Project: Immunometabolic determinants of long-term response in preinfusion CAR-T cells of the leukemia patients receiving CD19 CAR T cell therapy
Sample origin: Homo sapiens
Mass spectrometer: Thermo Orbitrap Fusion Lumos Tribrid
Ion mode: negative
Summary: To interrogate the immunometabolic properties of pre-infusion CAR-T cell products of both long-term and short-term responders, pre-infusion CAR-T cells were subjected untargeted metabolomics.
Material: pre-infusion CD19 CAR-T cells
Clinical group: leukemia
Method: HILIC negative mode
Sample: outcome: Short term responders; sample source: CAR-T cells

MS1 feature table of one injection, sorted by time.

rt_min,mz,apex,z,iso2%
2.59,121.030,3.4e5,-,-
2.60,87.009,3.4e5,1,-
2.60,109.942,2.1e5,-,-
2.61,178.815,4.9e4,-,-
2.62,202.475,9.3e4,-,-
2.62,202.046,6.6e4,-,-
2.62,112.982,5.5e4,-,-
2.62,202.048,4.9e4,-,-
2.63,202.038,4.5e4,-,-
2.64,113.989,2.1e5,-,-
2.64,113.994,7.1e4,-,-
2.64,112.981,7.0e4,-,-
2.65,202.043,5.9e4,-,-
2.65,112.990,1.4e5,-,-
2.65,178.292,4.3e4,-,-
2.66,353.049,1.6e5,1,-
2.67,323.961,5.4e4,-,-
2.68,202.061,3.3e5,-,-
2.68,112.999,2.9e5,-,-
2.68,98.025,1.9e5,-,-
2.71,201.907,3.9e4,-,-
2.73,186.113,5.7e4,-,-
2.74,116.934,3.1e5,-,-
2.74,171.848,3.8e4,-,-
2.75,202.055,8.1e4,-,-
2.76,121.030,3.4e5,-,-
2.78,115.040,3.4e5,-,-
2.81,115.040,3.2e5,-,-
2.81,264.940,6.4e4,-,-
2.81,87.009,3.3e5,-,-
2.82,112.990,1.5e5,-,-
2.82,113.994,7.2e4,-,-
2.82,135.949,4.6e4,-,-
2.82,178.844,4.6e4,-,-
2.82,236.953,4.3e4,-,-
2.85,112.982,5.8e4,-,-
2.85,180.842,4.8e4,-,-
2.87,202.039,4.5e4,-,-
2.89,112.989,1.9e5,-,-
2.89,114.990,4.7e4,-,-
